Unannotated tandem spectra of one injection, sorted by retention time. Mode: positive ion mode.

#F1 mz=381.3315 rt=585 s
[m=94.072 h=15, m=100.074 h=17, m=114.088 h=16, m=123.117 h=16, m=214.253 h=25, m=338.336 h=26, m=338.373 h=15, m=339.228 h=21, m=379.359 h=17, m=381.331 h=100]

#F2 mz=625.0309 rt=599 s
[m=331.952 h=3, m=393.968 h=4, m=455.986 h=3, m=475.991 h=3, m=477.986 h=5, m=540.004 h=13, m=541.007 h=4, m=558.014 h=4, m=622.027 h=100, m=623.029 h=29]

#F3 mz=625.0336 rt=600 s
[m=393.968 h=4, m=413.975 h=3, m=455.985 h=3, m=475.992 h=3, m=477.987 h=6, m=540.004 h=13, m=541.005 h=3, m=558.014 h=5, m=622.027 h=100, m=623.029 h=29]

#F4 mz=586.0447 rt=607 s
[m=287.937 h=6, m=351.971 h=6, m=413.975 h=10, m=433.967 h=6, m=455.988 h=6, m=475.984 h=13, m=558.013 h=100, m=559.011 h=7, m=560.017 h=8, m=586.045 h=32]

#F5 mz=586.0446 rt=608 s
[m=252.918 h=11, m=309.951 h=9, m=393.971 h=11, m=413.983 h=14, m=433.982 h=8, m=455.985 h=10, m=475.993 h=10, m=558.014 h=100, m=559.020 h=13, m=586.044 h=33]

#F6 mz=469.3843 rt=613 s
[m=169.073 h=6, m=185.093 h=6, m=329.172 h=7, m=343.117 h=6, m=343.194 h=6, m=413.279 h=7, m=421.299 h=11, m=426.386 h=7, m=466.368 h=8, m=469.383 h=100]

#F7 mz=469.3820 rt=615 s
[m=81.071 h=12, m=95.087 h=9, m=101.071 h=9, m=137.058 h=9, m=168.058 h=9, m=179.186 h=10, m=234.154 h=9, m=267.099 h=10, m=421.405 h=10, m=469.385 h=100]

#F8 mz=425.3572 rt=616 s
[m=97.104 h=15, m=125.104 h=11, m=133.099 h=11, m=142.076 h=11, m=153.001 h=12, m=159.001 h=18, m=160.117 h=12, m=339.181 h=13, m=423.311 h=24, m=425.358 h=100]

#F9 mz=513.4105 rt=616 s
[m=126.009 h=9, m=233.121 h=6, m=256.263 h=9, m=257.270 h=7, m=283.264 h=18, m=289.143 h=7, m=324.822 h=7, m=349.301 h=7, m=408.794 h=7, m=513.408 h=100]

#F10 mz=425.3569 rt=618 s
[m=97.100 h=9, m=128.964 h=8, m=166.024 h=9, m=167.040 h=8, m=206.119 h=8, m=218.009 h=9, m=279.281 h=11, m=364.915 h=10, m=423.304 h=12, m=425.355 h=100]

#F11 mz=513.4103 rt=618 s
[m=124.093 h=9, m=127.078 h=8, m=201.863 h=8, m=256.260 h=17, m=283.262 h=11, m=285.276 h=9, m=300.160 h=9, m=327.221 h=9, m=468.324 h=8, m=513.411 h=100]

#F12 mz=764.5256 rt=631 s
[m=117.091 h=42, m=351.229 h=35, m=409.262 h=52, m=447.285 h=30, m=496.329 h=24, m=523.470 h=33, m=525.344 h=35, m=583.397 h=28, m=612.427 h=28, m=764.523 h=100]

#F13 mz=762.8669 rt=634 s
[m=117.090 h=71, m=409.263 h=81, m=467.300 h=84, m=467.810 h=99, m=496.833 h=80, m=563.374 h=79, m=582.883 h=87, m=621.413 h=92, m=679.458 h=100, m=737.498 h=71]

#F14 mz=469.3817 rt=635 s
[m=109.079 h=12, m=154.089 h=9, m=167.040 h=9, m=190.132 h=8, m=223.164 h=9, m=287.126 h=9, m=288.184 h=8, m=342.753 h=8, m=413.268 h=9, m=469.384 h=100]

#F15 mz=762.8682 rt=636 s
[m=175.133 h=89, m=186.132 h=74, m=233.170 h=83, m=302.206 h=100, m=409.264 h=79, m=438.284 h=80, m=447.304 h=78, m=523.468 h=92, m=554.357 h=91, m=679.453 h=81]

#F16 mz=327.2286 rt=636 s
[m=115.965 h=9, m=116.971 h=8, m=117.962 h=12, m=210.882 h=15, m=215.890 h=12, m=233.898 h=12, m=243.881 h=8, m=256.884 h=9, m=325.210 h=15, m=327.228 h=100]

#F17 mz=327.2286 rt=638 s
[m=115.965 h=16, m=194.868 h=10, m=210.882 h=16, m=215.888 h=22, m=230.877 h=8, m=243.885 h=8, m=245.878 h=10, m=256.267 h=9, m=325.216 h=9, m=327.227 h=100]

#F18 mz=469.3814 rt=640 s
[m=153.973 h=5, m=161.017 h=6, m=171.001 h=5, m=181.004 h=6, m=185.015 h=5, m=186.024 h=5, m=282.279 h=5, m=427.158 h=5, m=467.419 h=7, m=469.385 h=100]

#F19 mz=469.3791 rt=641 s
[m=93.072 h=8, m=104.973 h=9, m=115.080 h=8, m=185.013 h=11, m=191.000 h=9, m=199.024 h=10, m=255.086 h=7, m=287.174 h=17, m=369.276 h=8, m=469.385 h=100]

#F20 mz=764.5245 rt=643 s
[m=117.092 h=32, m=175.135 h=19, m=322.205 h=16, m=380.250 h=30, m=438.194 h=18, m=467.311 h=23, m=496.330 h=21, m=621.419 h=27, m=679.458 h=19, m=764.524 h=100]

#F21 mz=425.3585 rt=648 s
[m=116.972 h=27, m=131.000 h=20, m=153.017 h=16, m=169.052 h=16, m=170.996 h=17, m=176.983 h=22, m=177.005 h=27, m=185.012 h=19, m=189.002 h=19, m=425.358 h=100]

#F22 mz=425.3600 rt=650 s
[m=143.000 h=24, m=158.995 h=47, m=163.008 h=18, m=167.035 h=25, m=170.993 h=24, m=184.988 h=18, m=185.008 h=36, m=190.999 h=30, m=228.039 h=20, m=425.358 h=100]

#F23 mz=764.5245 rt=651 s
[m=115.076 h=36, m=409.266 h=29, m=447.284 h=33, m=496.825 h=34, m=525.344 h=33, m=554.365 h=43, m=669.932 h=29, m=671.513 h=29, m=717.521 h=27, m=764.529 h=100]

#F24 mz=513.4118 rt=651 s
[m=126.065 h=7, m=256.265 h=25, m=283.263 h=16, m=285.270 h=8, m=287.175 h=13, m=328.245 h=8, m=343.225 h=12, m=363.782 h=7, m=469.370 h=14, m=513.410 h=100]

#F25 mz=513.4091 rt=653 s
[m=95.087 h=8, m=98.072 h=9, m=177.072 h=8, m=211.144 h=9, m=256.265 h=16, m=257.265 h=11, m=283.268 h=14, m=290.182 h=10, m=469.368 h=9, m=513.411 h=100]

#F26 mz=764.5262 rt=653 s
[m=157.101 h=22, m=175.135 h=20, m=206.142 h=14, m=233.169 h=17, m=389.249 h=20, m=437.190 h=16, m=679.453 h=19, m=717.518 h=21, m=718.525 h=18, m=764.525 h=100]

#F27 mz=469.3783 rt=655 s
[m=151.015 h=9, m=170.993 h=8, m=185.008 h=16, m=209.081 h=8, m=217.031 h=8, m=287.175 h=10, m=339.174 h=8, m=341.180 h=7, m=343.189 h=8, m=469.383 h=100]

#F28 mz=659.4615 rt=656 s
[m=122.066 h=4, m=157.999 h=3, m=195.096 h=3, m=291.228 h=4, m=317.247 h=3, m=335.262 h=3, m=419.063 h=3, m=433.120 h=3, m=523.470 h=3, m=659.462 h=100]

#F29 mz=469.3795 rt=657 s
[m=131.009 h=6, m=173.011 h=9, m=179.088 h=7, m=191.016 h=6, m=202.975 h=6, m=287.176 h=16, m=335.152 h=7, m=339.180 h=10, m=405.136 h=5, m=469.386 h=100]

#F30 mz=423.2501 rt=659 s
[m=156.980 h=63, m=158.993 h=100, m=167.033 h=86, m=170.997 h=61, m=174.991 h=70, m=181.051 h=81, m=185.011 h=77, m=189.008 h=91, m=199.027 h=74, m=421.234 h=65]

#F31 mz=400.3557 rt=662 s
[m=115.965 h=11, m=116.971 h=12, m=117.962 h=9, m=126.973 h=8, m=132.971 h=8, m=143.002 h=8, m=177.988 h=9, m=189.016 h=8, m=233.076 h=9, m=400.355 h=100]

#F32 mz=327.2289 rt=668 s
[m=192.872 h=16, m=210.883 h=21, m=215.891 h=19, m=220.870 h=28, m=230.863 h=16, m=233.900 h=34, m=235.895 h=19, m=243.889 h=15, m=325.209 h=23, m=327.229 h=100]

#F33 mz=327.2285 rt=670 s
[m=115.964 h=17, m=117.959 h=18, m=210.884 h=35, m=215.889 h=21, m=217.885 h=16, m=220.869 h=16, m=233.899 h=34, m=243.886 h=22, m=325.210 h=16, m=327.229 h=100]

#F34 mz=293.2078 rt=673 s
[m=92.950 h=9, m=115.964 h=100, m=117.959 h=57, m=119.957 h=16, m=121.063 h=12, m=121.955 h=12, m=163.112 h=9, m=177.001 h=8, m=229.960 h=10, m=291.270 h=11]

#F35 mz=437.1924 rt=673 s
[m=116.970 h=19, m=139.995 h=12, m=155.018 h=12, m=170.991 h=23, m=174.994 h=12, m=195.001 h=13, m=279.242 h=14, m=332.179 h=16, m=376.188 h=12, m=437.192 h=100]

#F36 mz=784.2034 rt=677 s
[m=99.081 h=21, m=186.126 h=31, m=352.766 h=20, m=380.244 h=24, m=409.269 h=22, m=438.286 h=31, m=525.851 h=20, m=582.865 h=19, m=612.398 h=23, m=784.208 h=100]

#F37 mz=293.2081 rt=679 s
[m=115.964 h=100, m=116.973 h=12, m=117.959 h=62, m=119.955 h=16, m=133.974 h=20, m=210.189 h=11, m=211.945 h=13, m=213.942 h=13, m=229.956 h=40, m=253.156 h=10]

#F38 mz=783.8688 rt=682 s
[m=186.125 h=27, m=227.913 h=18, m=409.270 h=24, m=438.285 h=23, m=447.289 h=31, m=467.806 h=28, m=496.320 h=22, m=525.349 h=31, m=554.373 h=22, m=783.869 h=100]

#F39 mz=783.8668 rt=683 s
[m=175.134 h=18, m=351.223 h=17, m=380.750 h=16, m=409.271 h=26, m=409.765 h=20, m=438.289 h=16, m=467.309 h=23, m=525.352 h=43, m=641.423 h=22, m=783.867 h=100]

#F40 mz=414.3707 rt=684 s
[m=119.087 h=7, m=144.996 h=7, m=147.014 h=8, m=148.120 h=7, m=170.994 h=7, m=259.079 h=7, m=275.026 h=8, m=308.242 h=7, m=325.203 h=10, m=414.372 h=100]

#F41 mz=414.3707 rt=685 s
[m=183.189 h=10, m=195.073 h=8, m=243.288 h=8, m=251.151 h=8, m=269.986 h=9, m=323.230 h=8, m=325.152 h=8, m=349.157 h=9, m=369.189 h=8, m=414.372 h=100]

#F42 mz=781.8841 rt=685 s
[m=117.090 h=76, m=186.122 h=95, m=409.264 h=86, m=438.784 h=99, m=467.310 h=100, m=496.331 h=91, m=525.855 h=84, m=554.356 h=81, m=563.379 h=94, m=737.504 h=96]

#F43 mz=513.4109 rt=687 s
[m=123.138 h=9, m=124.082 h=9, m=228.237 h=14, m=256.264 h=16, m=257.267 h=11, m=266.036 h=9, m=274.270 h=9, m=283.261 h=15, m=327.205 h=9, m=513.410 h=100]

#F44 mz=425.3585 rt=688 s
[m=169.028 h=22, m=174.990 h=34, m=176.984 h=24, m=177.001 h=31, m=185.011 h=25, m=189.008 h=28, m=199.003 h=37, m=199.027 h=26, m=227.059 h=25, m=425.361 h=100]

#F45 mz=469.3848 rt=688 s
[m=169.052 h=8, m=171.003 h=9, m=181.048 h=11, m=186.008 h=7, m=187.009 h=12, m=212.031 h=10, m=215.029 h=9, m=335.148 h=9, m=339.177 h=8, m=469.383 h=100]

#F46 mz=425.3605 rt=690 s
[m=128.001 h=24, m=173.011 h=27, m=174.991 h=41, m=176.982 h=25, m=184.983 h=30, m=185.012 h=48, m=189.008 h=27, m=191.002 h=23, m=341.202 h=33, m=425.357 h=100]

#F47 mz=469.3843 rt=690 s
[m=153.020 h=9, m=185.015 h=10, m=199.025 h=13, m=300.089 h=9, m=337.162 h=9, m=339.179 h=10, m=339.337 h=9, m=421.257 h=11, m=467.405 h=10, m=469.385 h=100]

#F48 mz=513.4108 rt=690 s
[m=90.977 h=9, m=228.232 h=9, m=256.264 h=10, m=270.114 h=10, m=283.258 h=21, m=284.261 h=17, m=318.974 h=10, m=327.246 h=10, m=343.222 h=20, m=513.413 h=100]

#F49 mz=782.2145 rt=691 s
[m=186.124 h=71, m=244.160 h=52, m=438.284 h=50, m=467.305 h=91, m=496.324 h=73, m=525.346 h=100, m=525.854 h=50, m=582.879 h=49, m=583.393 h=57, m=737.494 h=50]

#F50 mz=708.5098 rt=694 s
[m=439.203 h=13, m=495.265 h=62, m=496.268 h=27, m=551.327 h=100, m=552.330 h=42, m=607.390 h=93, m=608.393 h=41, m=609.397 h=12, m=663.451 h=86, m=664.458 h=27]

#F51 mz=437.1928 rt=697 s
[m=95.050 h=12, m=107.083 h=13, m=145.999 h=10, m=153.017 h=10, m=189.006 h=15, m=199.027 h=14, m=203.021 h=13, m=297.066 h=10, m=331.179 h=16, m=437.190 h=100]

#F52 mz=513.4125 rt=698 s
[m=88.077 h=11, m=133.098 h=8, m=256.264 h=18, m=256.956 h=7, m=274.277 h=12, m=283.266 h=16, m=299.194 h=7, m=327.230 h=8, m=471.376 h=9, m=513.412 h=100]

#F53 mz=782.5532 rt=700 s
[m=117.091 h=88, m=177.120 h=66, m=373.235 h=60, m=380.247 h=60, m=409.267 h=87, m=438.282 h=79, m=505.333 h=61, m=525.845 h=62, m=526.354 h=64, m=554.356 h=100]

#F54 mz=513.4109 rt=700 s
[m=96.922 h=10, m=131.004 h=8, m=184.891 h=8, m=256.263 h=9, m=258.098 h=9, m=283.262 h=21, m=288.188 h=12, m=343.223 h=21, m=344.194 h=8, m=513.411 h=100]

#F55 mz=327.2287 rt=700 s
[m=210.882 h=17, m=215.889 h=24, m=217.885 h=14, m=228.894 h=22, m=233.898 h=16, m=238.879 h=18, m=243.885 h=19, m=245.882 h=15, m=325.211 h=28, m=327.229 h=100]

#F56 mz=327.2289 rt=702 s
[m=215.889 h=15, m=216.890 h=16, m=217.883 h=23, m=222.864 h=14, m=230.869 h=17, m=233.899 h=29, m=235.896 h=14, m=243.885 h=18, m=325.217 h=22, m=327.228 h=100]

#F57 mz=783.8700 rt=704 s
[m=438.282 h=20, m=467.321 h=29, m=495.319 h=14, m=496.323 h=21, m=505.349 h=14, m=525.352 h=23, m=554.374 h=15, m=641.945 h=13, m=728.494 h=14, m=783.872 h=100]

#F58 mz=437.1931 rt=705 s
[m=116.974 h=16, m=145.016 h=14, m=174.984 h=13, m=177.088 h=13, m=186.983 h=17, m=203.019 h=13, m=229.079 h=16, m=304.179 h=15, m=327.274 h=14, m=437.194 h=100]

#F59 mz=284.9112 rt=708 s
[m=115.964 h=81, m=192.872 h=64, m=202.869 h=48, m=210.884 h=100, m=215.887 h=57, m=220.869 h=70, m=228.895 h=71, m=230.875 h=40, m=233.898 h=51, m=238.879 h=54]

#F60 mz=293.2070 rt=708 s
[m=76.932 h=13, m=115.964 h=100, m=116.964 h=16, m=117.959 h=64, m=119.952 h=25, m=133.974 h=27, m=134.975 h=13, m=211.949 h=13, m=212.944 h=12, m=231.949 h=18]

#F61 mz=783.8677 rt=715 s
[m=157.105 h=16, m=215.146 h=16, m=373.233 h=25, m=380.242 h=15, m=438.284 h=21, m=438.789 h=23, m=467.307 h=21, m=525.348 h=18, m=554.895 h=15, m=783.874 h=100]

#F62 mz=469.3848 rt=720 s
[m=170.992 h=12, m=172.990 h=17, m=181.054 h=11, m=186.021 h=8, m=281.082 h=9, m=301.208 h=12, m=335.150 h=10, m=339.178 h=10, m=466.530 h=9, m=469.385 h=100]

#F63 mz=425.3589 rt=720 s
[m=98.972 h=12, m=140.005 h=10, m=162.986 h=15, m=170.993 h=11, m=173.010 h=12, m=174.993 h=9, m=176.984 h=11, m=185.007 h=12, m=199.028 h=10, m=425.360 h=100]

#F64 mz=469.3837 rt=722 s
[m=106.075 h=8, m=140.063 h=13, m=181.016 h=8, m=185.011 h=14, m=188.975 h=9, m=189.009 h=12, m=228.069 h=8, m=301.211 h=12, m=339.177 h=12, m=469.385 h=100]

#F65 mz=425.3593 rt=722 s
[m=115.963 h=13, m=145.018 h=12, m=155.015 h=18, m=158.994 h=14, m=169.033 h=15, m=173.015 h=17, m=174.989 h=33, m=183.051 h=12, m=341.200 h=14, m=425.359 h=100]

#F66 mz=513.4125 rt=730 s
[m=141.105 h=7, m=158.965 h=6, m=256.262 h=7, m=277.081 h=6, m=283.266 h=14, m=284.262 h=7, m=311.293 h=6, m=343.225 h=8, m=409.813 h=7, m=513.410 h=100]

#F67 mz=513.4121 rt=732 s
[m=115.866 h=14, m=123.118 h=10, m=228.229 h=15, m=256.262 h=28, m=257.268 h=17, m=274.267 h=18, m=283.258 h=39, m=343.216 h=13, m=469.380 h=13, m=513.413 h=100]

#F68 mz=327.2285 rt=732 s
[m=115.965 h=14, m=192.873 h=12, m=194.870 h=13, m=215.888 h=17, m=233.901 h=23, m=235.895 h=10, m=238.875 h=13, m=245.875 h=11, m=325.215 h=25, m=327.229 h=100]

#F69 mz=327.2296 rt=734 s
[m=192.874 h=18, m=210.882 h=16, m=215.889 h=21, m=220.869 h=16, m=230.893 h=16, m=233.900 h=21, m=235.894 h=22, m=238.880 h=15, m=243.883 h=12, m=327.228 h=100]

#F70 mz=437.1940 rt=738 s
[m=145.025 h=11, m=169.053 h=12, m=175.050 h=12, m=183.050 h=13, m=183.154 h=11, m=195.071 h=12, m=217.083 h=11, m=313.165 h=11, m=331.177 h=11, m=437.192 h=100]

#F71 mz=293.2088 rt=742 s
[m=95.083 h=9, m=115.965 h=100, m=116.970 h=12, m=117.961 h=42, m=117.986 h=10, m=119.954 h=10, m=133.973 h=13, m=177.077 h=9, m=211.951 h=15, m=247.965 h=12]

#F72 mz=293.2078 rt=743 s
[m=98.962 h=12, m=115.965 h=84, m=115.999 h=15, m=117.959 h=100, m=117.985 h=15, m=119.955 h=39, m=121.104 h=17, m=213.944 h=12, m=216.873 h=12, m=264.102 h=13]

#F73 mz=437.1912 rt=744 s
[m=85.095 h=8, m=136.023 h=11, m=183.041 h=8, m=194.192 h=8, m=242.294 h=8, m=299.125 h=8, m=303.114 h=13, m=322.235 h=8, m=391.158 h=8, m=437.192 h=100]

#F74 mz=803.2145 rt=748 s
[m=247.824 h=18, m=408.263 h=18, m=429.286 h=20, m=438.792 h=18, m=495.844 h=16, m=525.842 h=16, m=735.468 h=19, m=737.491 h=18, m=799.479 h=18, m=803.217 h=100]

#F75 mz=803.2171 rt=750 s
[m=233.178 h=14, m=371.232 h=14, m=380.236 h=28, m=438.285 h=30, m=438.785 h=36, m=505.327 h=20, m=525.348 h=18, m=737.494 h=14, m=799.489 h=15, m=803.214 h=100]

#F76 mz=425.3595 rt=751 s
[m=156.985 h=25, m=173.013 h=23, m=174.990 h=30, m=184.983 h=20, m=185.011 h=22, m=195.067 h=19, m=209.089 h=22, m=256.093 h=22, m=423.318 h=18, m=425.359 h=100]

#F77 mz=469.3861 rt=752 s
[m=116.072 h=8, m=170.145 h=7, m=174.990 h=10, m=179.006 h=7, m=188.995 h=7, m=301.212 h=7, m=327.226 h=7, m=340.182 h=7, m=355.167 h=7, m=469.386 h=100]

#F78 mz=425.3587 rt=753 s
[m=158.996 h=16, m=173.010 h=26, m=174.996 h=19, m=184.986 h=23, m=185.011 h=32, m=192.004 h=16, m=195.067 h=15, m=203.015 h=16, m=209.087 h=18, m=425.360 h=100]

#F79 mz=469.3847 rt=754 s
[m=158.175 h=7, m=190.004 h=7, m=271.102 h=7, m=299.228 h=7, m=309.196 h=7, m=329.956 h=8, m=339.174 h=10, m=466.545 h=7, m=467.371 h=8, m=469.385 h=100]

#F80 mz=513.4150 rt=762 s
[m=88.075 h=10, m=176.029 h=10, m=256.263 h=45, m=274.272 h=11, m=283.264 h=43, m=343.220 h=15, m=344.217 h=11, m=397.153 h=10, m=457.403 h=10, m=513.412 h=100]

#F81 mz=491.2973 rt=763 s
[m=116.973 h=11, m=208.909 h=10, m=288.161 h=11, m=321.240 h=17, m=327.224 h=11, m=327.249 h=12, m=351.254 h=21, m=370.313 h=12, m=453.255 h=11, m=491.297 h=100]

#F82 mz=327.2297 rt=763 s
[m=115.962 h=10, m=126.966 h=14, m=202.868 h=18, m=215.889 h=12, m=217.886 h=11, m=220.869 h=15, m=233.900 h=18, m=243.886 h=10, m=325.215 h=13, m=327.228 h=100]

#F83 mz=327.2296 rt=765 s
[m=192.869 h=11, m=215.889 h=23, m=216.890 h=9, m=217.888 h=9, m=220.868 h=12, m=233.899 h=13, m=238.880 h=9, m=240.875 h=9, m=325.216 h=18, m=327.228 h=100]

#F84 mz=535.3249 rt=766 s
[m=191.102 h=14, m=261.893 h=12, m=268.949 h=21, m=287.221 h=11, m=301.207 h=21, m=319.795 h=12, m=382.793 h=12, m=388.122 h=11, m=397.878 h=11, m=535.324 h=100]

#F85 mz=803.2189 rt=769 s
[m=117.093 h=13, m=157.101 h=14, m=186.120 h=15, m=313.201 h=14, m=409.258 h=16, m=467.302 h=14, m=505.347 h=12, m=554.368 h=13, m=800.488 h=12, m=803.219 h=100]

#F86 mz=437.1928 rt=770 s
[m=149.096 h=10, m=167.014 h=9, m=170.991 h=10, m=185.011 h=12, m=225.054 h=9, m=267.111 h=13, m=275.248 h=9, m=303.122 h=10, m=327.227 h=11, m=437.192 h=100]

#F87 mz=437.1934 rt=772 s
[m=176.985 h=12, m=177.091 h=15, m=186.967 h=11, m=189.004 h=11, m=200.995 h=12, m=201.022 h=12, m=267.114 h=13, m=307.165 h=12, m=435.322 h=13, m=437.195 h=100]

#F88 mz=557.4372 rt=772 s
[m=196.122 h=10, m=225.012 h=11, m=255.060 h=32, m=274.934 h=12, m=303.144 h=10, m=327.225 h=14, m=351.118 h=10, m=487.343 h=10, m=555.383 h=10, m=557.437 h=100]

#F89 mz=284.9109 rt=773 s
[m=115.966 h=58, m=117.961 h=32, m=192.875 h=100, m=202.869 h=36, m=210.884 h=83, m=215.889 h=53, m=230.876 h=57, m=233.900 h=81, m=238.878 h=36, m=283.204 h=46]

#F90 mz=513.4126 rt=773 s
[m=223.090 h=10, m=225.075 h=9, m=256.264 h=22, m=283.263 h=27, m=327.234 h=18, m=343.223 h=17, m=374.287 h=10, m=376.127 h=10, m=413.164 h=9, m=513.411 h=100]

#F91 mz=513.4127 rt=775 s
[m=256.266 h=24, m=267.101 h=7, m=271.079 h=7, m=283.265 h=10, m=284.259 h=9, m=353.248 h=12, m=354.246 h=8, m=382.799 h=7, m=511.251 h=7, m=513.410 h=100]

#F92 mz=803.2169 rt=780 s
[m=87.045 h=23, m=351.222 h=33, m=380.244 h=32, m=409.766 h=29, m=496.331 h=38, m=496.821 h=45, m=563.393 h=24, m=583.897 h=29, m=800.471 h=26, m=803.220 h=100]

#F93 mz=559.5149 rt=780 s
[m=149.096 h=9, m=193.083 h=8, m=233.082 h=11, m=235.169 h=8, m=254.280 h=9, m=299.345 h=9, m=327.229 h=12, m=549.808 h=9, m=557.436 h=53, m=559.516 h=100]

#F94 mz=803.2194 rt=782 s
[m=329.249 h=14, m=389.249 h=13, m=438.289 h=24, m=447.312 h=12, m=467.309 h=21, m=496.329 h=14, m=525.848 h=18, m=738.502 h=14, m=798.257 h=13, m=803.216 h=100]

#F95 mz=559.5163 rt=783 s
[m=219.032 h=6, m=233.075 h=16, m=252.164 h=6, m=327.229 h=14, m=343.222 h=7, m=373.232 h=13, m=442.278 h=6, m=557.440 h=30, m=557.539 h=6, m=559.518 h=100]

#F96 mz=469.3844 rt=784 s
[m=126.977 h=9, m=160.990 h=10, m=167.038 h=13, m=191.044 h=8, m=276.750 h=11, m=301.212 h=11, m=341.183 h=11, m=343.226 h=16, m=467.549 h=9, m=469.388 h=100]

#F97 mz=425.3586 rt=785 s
[m=140.004 h=19, m=140.992 h=14, m=171.001 h=17, m=178.992 h=15, m=185.012 h=29, m=187.004 h=28, m=189.008 h=15, m=195.068 h=21, m=225.042 h=16, m=425.360 h=100]

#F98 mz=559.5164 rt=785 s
[m=181.959 h=9, m=249.002 h=9, m=287.069 h=9, m=327.230 h=22, m=331.188 h=8, m=373.239 h=8, m=374.231 h=9, m=557.440 h=56, m=557.496 h=10, m=559.517 h=100]

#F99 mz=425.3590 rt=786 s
[m=158.997 h=14, m=169.009 h=12, m=172.992 h=10, m=174.990 h=11, m=185.010 h=21, m=189.007 h=11, m=196.069 h=9, m=341.202 h=11, m=359.217 h=10, m=425.360 h=100]

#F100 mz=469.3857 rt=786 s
[m=140.077 h=9, m=148.995 h=9, m=203.025 h=10, m=214.045 h=10, m=214.249 h=9, m=233.050 h=9, m=426.285 h=10, m=466.537 h=15, m=467.537 h=9, m=469.387 h=100]

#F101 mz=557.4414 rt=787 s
[m=158.963 h=11, m=181.097 h=11, m=233.071 h=12, m=255.061 h=12, m=327.227 h=22, m=327.260 h=11, m=341.258 h=11, m=373.218 h=18, m=554.544 h=11, m=557.436 h=100]

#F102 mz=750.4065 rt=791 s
[m=151.035 h=3, m=327.222 h=4, m=327.249 h=5, m=345.199 h=4, m=401.168 h=5, m=709.378 h=100, m=710.383 h=53, m=710.455 h=4, m=711.379 h=59, m=712.379 h=20]

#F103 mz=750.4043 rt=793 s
[m=327.232 h=6, m=345.201 h=4, m=373.234 h=6, m=429.187 h=4, m=709.378 h=100, m=710.386 h=43, m=710.473 h=4, m=711.377 h=44, m=712.379 h=28, m=713.398 h=4]

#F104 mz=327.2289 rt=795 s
[m=210.879 h=9, m=215.890 h=15, m=217.882 h=7, m=220.864 h=11, m=222.863 h=8, m=233.898 h=9, m=235.895 h=7, m=238.874 h=7, m=325.213 h=24, m=327.230 h=100]

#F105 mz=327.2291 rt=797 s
[m=192.872 h=12, m=215.889 h=10, m=230.866 h=11, m=233.901 h=23, m=235.893 h=13, m=240.878 h=10, m=243.880 h=11, m=261.896 h=13, m=325.216 h=25, m=327.230 h=100]

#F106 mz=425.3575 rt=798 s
[m=170.998 h=15, m=173.013 h=18, m=175.992 h=9, m=189.008 h=17, m=190.910 h=9, m=191.001 h=9, m=199.028 h=8, m=201.016 h=15, m=421.281 h=9, m=425.359 h=100]

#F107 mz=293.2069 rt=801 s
[m=115.963 h=100, m=117.960 h=49, m=179.147 h=11, m=209.861 h=10, m=211.946 h=13, m=222.897 h=11, m=231.953 h=20, m=244.870 h=19, m=247.973 h=14, m=293.211 h=13]

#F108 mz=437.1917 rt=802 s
[m=101.075 h=16, m=203.004 h=10, m=209.072 h=10, m=289.100 h=10, m=313.167 h=16, m=327.223 h=11, m=347.213 h=10, m=353.169 h=11, m=435.323 h=16, m=437.191 h=100]

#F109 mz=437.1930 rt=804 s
[m=146.980 h=13, m=158.974 h=9, m=159.114 h=9, m=184.885 h=10, m=199.005 h=8, m=255.055 h=15, m=323.085 h=8, m=393.223 h=8, m=435.319 h=13, m=437.193 h=100]

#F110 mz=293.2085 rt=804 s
[m=92.950 h=10, m=98.978 h=9, m=115.964 h=100, m=117.960 h=34, m=118.962 h=9, m=119.955 h=9, m=133.973 h=15, m=211.951 h=17, m=225.866 h=11, m=229.959 h=11]

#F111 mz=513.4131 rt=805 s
[m=84.044 h=10, m=177.117 h=8, m=205.228 h=7, m=256.262 h=28, m=275.126 h=10, m=283.265 h=10, m=327.224 h=11, m=345.198 h=8, m=403.365 h=8, m=513.411 h=100]

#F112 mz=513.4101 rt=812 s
[m=79.053 h=12, m=218.086 h=8, m=256.264 h=52, m=257.265 h=19, m=283.265 h=14, m=343.221 h=13, m=437.675 h=9, m=469.277 h=9, m=469.374 h=9, m=513.411 h=100]

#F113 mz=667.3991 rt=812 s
[m=158.963 h=23, m=211.205 h=14, m=285.240 h=14, m=311.302 h=15, m=325.209 h=14, m=343.223 h=28, m=351.256 h=14, m=523.467 h=14, m=665.491 h=14, m=667.409 h=100]

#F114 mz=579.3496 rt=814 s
[m=148.985 h=12, m=214.089 h=13, m=241.049 h=13, m=255.051 h=16, m=301.140 h=27, m=327.229 h=23, m=373.231 h=15, m=490.178 h=13, m=493.268 h=13, m=579.352 h=100]

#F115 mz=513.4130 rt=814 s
[m=88.077 h=10, m=236.109 h=7, m=246.193 h=7, m=256.260 h=20, m=283.265 h=24, m=284.265 h=9, m=331.184 h=7, m=343.220 h=9, m=510.923 h=8, m=513.412 h=100]

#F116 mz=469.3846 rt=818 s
[m=148.995 h=9, m=158.961 h=9, m=181.043 h=10, m=187.016 h=13, m=226.111 h=9, m=256.256 h=10, m=301.213 h=16, m=437.866 h=9, m=467.550 h=12, m=469.386 h=100]

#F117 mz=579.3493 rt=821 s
[m=140.042 h=11, m=177.162 h=12, m=214.083 h=11, m=233.123 h=12, m=327.184 h=11, m=327.225 h=17, m=355.250 h=12, m=437.193 h=16, m=445.062 h=12, m=579.350 h=100]

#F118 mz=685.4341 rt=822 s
[m=95.085 h=16, m=164.009 h=17, m=165.016 h=12, m=245.125 h=15, m=313.281 h=14, m=343.218 h=12, m=401.111 h=12, m=481.206 h=14, m=523.477 h=16, m=685.434 h=100]

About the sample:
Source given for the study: environmental samples
Acquired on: maXis
Preparation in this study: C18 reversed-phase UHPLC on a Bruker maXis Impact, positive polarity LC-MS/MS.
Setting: cave
Material: bacterial isolate
Project: Cave Bacteria Metabolic Profiling
